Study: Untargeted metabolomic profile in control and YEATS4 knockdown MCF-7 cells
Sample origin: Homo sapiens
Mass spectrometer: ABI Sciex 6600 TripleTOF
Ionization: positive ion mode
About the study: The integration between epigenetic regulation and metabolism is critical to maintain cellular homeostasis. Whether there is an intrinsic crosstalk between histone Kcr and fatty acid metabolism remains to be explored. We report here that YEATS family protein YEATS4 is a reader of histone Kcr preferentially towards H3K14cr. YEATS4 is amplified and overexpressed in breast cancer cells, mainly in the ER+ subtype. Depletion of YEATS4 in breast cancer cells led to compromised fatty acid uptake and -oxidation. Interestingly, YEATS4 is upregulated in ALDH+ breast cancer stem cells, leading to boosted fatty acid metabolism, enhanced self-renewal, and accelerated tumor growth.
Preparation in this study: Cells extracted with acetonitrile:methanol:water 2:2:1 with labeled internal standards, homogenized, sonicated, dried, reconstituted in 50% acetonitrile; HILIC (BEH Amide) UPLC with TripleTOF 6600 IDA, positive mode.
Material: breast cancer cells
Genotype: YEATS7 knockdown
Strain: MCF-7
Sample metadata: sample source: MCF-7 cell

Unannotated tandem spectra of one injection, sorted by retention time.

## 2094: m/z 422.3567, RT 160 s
'86.0975' '3'
'125.0032' '4'
'136.0670' '100'
'137.0705' '87'
'184.0812' '2'
'422.3560' '12'

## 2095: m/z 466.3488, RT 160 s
'44.0542' '2'
'60.0838' '2'
'61.9533' '2'
'86.0975' '11'
'104.1094' '35'
'125.0032' '15'
'133.8353' '2'
'166.0719' '6'
'181.0316' '6'
'184.0812' '6'
'240.1118' '12'
'294.3184' '4'
'422.3675' '8'
'466.3441' '100'

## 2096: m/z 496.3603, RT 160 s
'184.0773' '100'
'466.3441' '3'

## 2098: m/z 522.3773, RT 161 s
'184.0793' '100'
'522.3762' '3'

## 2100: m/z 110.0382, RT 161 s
'41.0316' '43'
'42.0360' '50'
'43.9312' '43'
'48.0221' '43'
'49.0295' '43'
'53.0191' '50'
'55.0292' '50'
'56.0514' '100'
'63.0812' '50'
'66.0361' '100'
'82.0402' '50'
'83.0668' '50'
'93.0175' '50'
'103.0781' '50'

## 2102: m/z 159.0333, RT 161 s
'55.0312' '22'
'65.0157' '2'
'67.0323' '8'
'82.0414' '23'
'83.0258' '2'
'92.0280' '11'
'94.0423' '19'
'110.0393' '100'
'119.0394' '83'
'120.0197' '5'
'137.0476' '44'

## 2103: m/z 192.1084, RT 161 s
'43.0194' '21'
'56.0503' '25'
'64.0594' '25'
'72.0260' '25'
'91.0317' '25'
'93.0690' '50'
'119.0578' '25'
'120.0828' '100'
'128.0527' '25'
'146.0758' '50'
'147.0354' '25'
'149.0343' '50'
'150.1188' '25'
'167.1587' '25'

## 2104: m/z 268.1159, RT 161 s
'57.0352' '3'
'85.0316' '2'
'119.0394' '3'
'136.0786' '100'

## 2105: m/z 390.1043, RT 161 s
'119.0394' '4'
'136.0671' '100'

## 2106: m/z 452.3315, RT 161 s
'44.0515' '4'
'60.0850' '2'
'80.9516' '2'
'81.0743' '2'
'86.1028' '4'
'97.1005' '4'
'104.1095' '50'
'125.0034' '4'
'136.0688' '6'
'181.0318' '10'
'184.0813' '10'
'240.1121' '15'
'254.2270' '4'
'452.3270' '100'

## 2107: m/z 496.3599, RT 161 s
'86.0976' '3'
'184.0794' '100'
'452.3330' '2'
'496.3573' '3'

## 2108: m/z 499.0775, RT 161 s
'60.0850' '6'
'60.9629' '6'
'68.9314' '6'
'90.1048' '6'
'125.0034' '6'
'152.9108' '6'
'159.0307' '12'
'162.0794' '6'
'184.0813' '100'
'185.0838' '6'
'186.0889' '6'
'203.9577' '6'
'204.9263' '6'
'496.3479' '12'

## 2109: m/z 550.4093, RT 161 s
'86.0989' '7'
'104.1109' '98'
'120.9653' '2'
'125.0065' '5'
'166.1898' '2'
'172.8037' '2'
'184.0794' '96'
'185.1488' '2'
'258.1364' '2'
'276.3338' '2'
'281.0660' '2'
'367.3342' '5'
'532.3912' '15'
'550.4052' '100'

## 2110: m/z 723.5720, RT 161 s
'86.0976' '16'
'104.1080' '63'
'115.9259' '16'
'184.0852' '31'
'214.8636' '16'
'358.1215' '16'
'374.0363' '16'
'442.4256' '16'
'455.0241' '16'
'459.9267' '16'
'540.4897' '31'
'550.4183' '100'
'587.1925' '31'
'664.4890' '93'

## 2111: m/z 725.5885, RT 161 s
'71.9675' '3'
'86.0950' '6'
'136.0606' '6'
'146.9536' '3'
'214.8698' '3'
'237.0383' '3'
'293.1866' '3'
'325.1291' '3'
'338.3364' '3'
'540.4864' '6'
'542.5107' '6'
'666.5193' '23'
'723.5693' '26'
'725.5818' '100'

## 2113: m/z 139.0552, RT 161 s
'42.0342' '9'
'55.0292' '18'
'56.0335' '18'
'67.0358' '9'
'68.0371' '18'
'82.0427' '45'
'83.0476' '18'
'94.0450' '18'
'96.0509' '36'
'111.0411' '27'
'112.0444' '100'
'119.0409' '67'
'121.0504' '51'
'122.0264' '27'

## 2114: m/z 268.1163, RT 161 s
'57.0352' '4'
'85.0316' '3'
'119.0394' '4'
'136.0786' '100'

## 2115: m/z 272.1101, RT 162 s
'119.0379' '2'
'136.0671' '100'

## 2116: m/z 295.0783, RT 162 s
'136.0688' '8'
'137.0624' '2'
'159.0325' '100'

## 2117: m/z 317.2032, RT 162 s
'95.0905' '15'
'97.0133' '21'
'113.0463' '26'
'132.0190' '15'
'135.1212' '21'
'147.0814' '15'
'159.0307' '49'
'177.0771' '15'
'181.0129' '21'
'196.1718' '54'
'237.1335' '15'
'254.1665' '100'
'272.1794' '39'
'300.1700' '26'

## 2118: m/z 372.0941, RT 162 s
'119.0379' '2'
'136.0655' '100'
'177.0079' '3'
'191.0272' '3'

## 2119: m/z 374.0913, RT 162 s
'69.0353' '7'
'71.0133' '7'
'85.0303' '4'
'112.0563' '4'
'114.0482' '4'
'136.0655' '100'
'137.0673' '11'
'138.0695' '7'
'146.9979' '4'
'148.9982' '4'
'165.0089' '4'
'177.0098' '4'
'179.0010' '4'
'191.0369' '7'

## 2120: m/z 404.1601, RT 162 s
'136.0671' '100'
'268.1164' '21'

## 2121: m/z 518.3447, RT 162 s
'136.0655' '100'
'268.1164' '23'

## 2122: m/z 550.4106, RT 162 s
'60.0860' '2'
'86.1015' '3'
'104.1080' '49'
'184.0794' '78'
'221.0882' '2'
'258.1206' '5'
'459.2729' '4'
'518.3597' '2'
'532.4010' '15'
'550.4150' '100'

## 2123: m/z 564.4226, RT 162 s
'82.8927' '6'
'86.0963' '6'
'96.9219' '6'
'104.1095' '40'
'112.8969' '6'
'133.0902' '6'
'178.0978' '6'
'184.0813' '100'
'423.4055' '12'
'448.3009' '12'
'532.3848' '30'
'546.4097' '12'
'550.4117' '63'
'564.4202' '59'

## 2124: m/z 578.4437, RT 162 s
'80.0350' '5'
'86.0989' '10'
'104.1095' '59'
'120.9700' '5'
'136.0540' '10'
'138.9362' '5'
'157.1735' '5'
'184.0813' '82'
'202.9274' '5'
'518.3469' '15'
'520.3391' '10'
'560.4141' '20'
'564.4370' '15'
'578.4425' '100'

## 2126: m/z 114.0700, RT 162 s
'43.0314' '15'
'44.0515' '100'
'114.0722' '2'

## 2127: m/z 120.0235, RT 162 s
'43.0286' '50'
'44.0505' '100'
'56.0535' '25'
'58.0298' '25'
'59.0739' '25'
'63.9942' '25'
'65.0157' '50'
'66.0178' '50'
'68.0347' '25'
'77.0385' '50'
'78.0111' '25'
'92.0279' '25'
'93.0270' '50'
'102.0917' '50'

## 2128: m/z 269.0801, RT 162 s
'136.0671' '76'
'137.0689' '100'
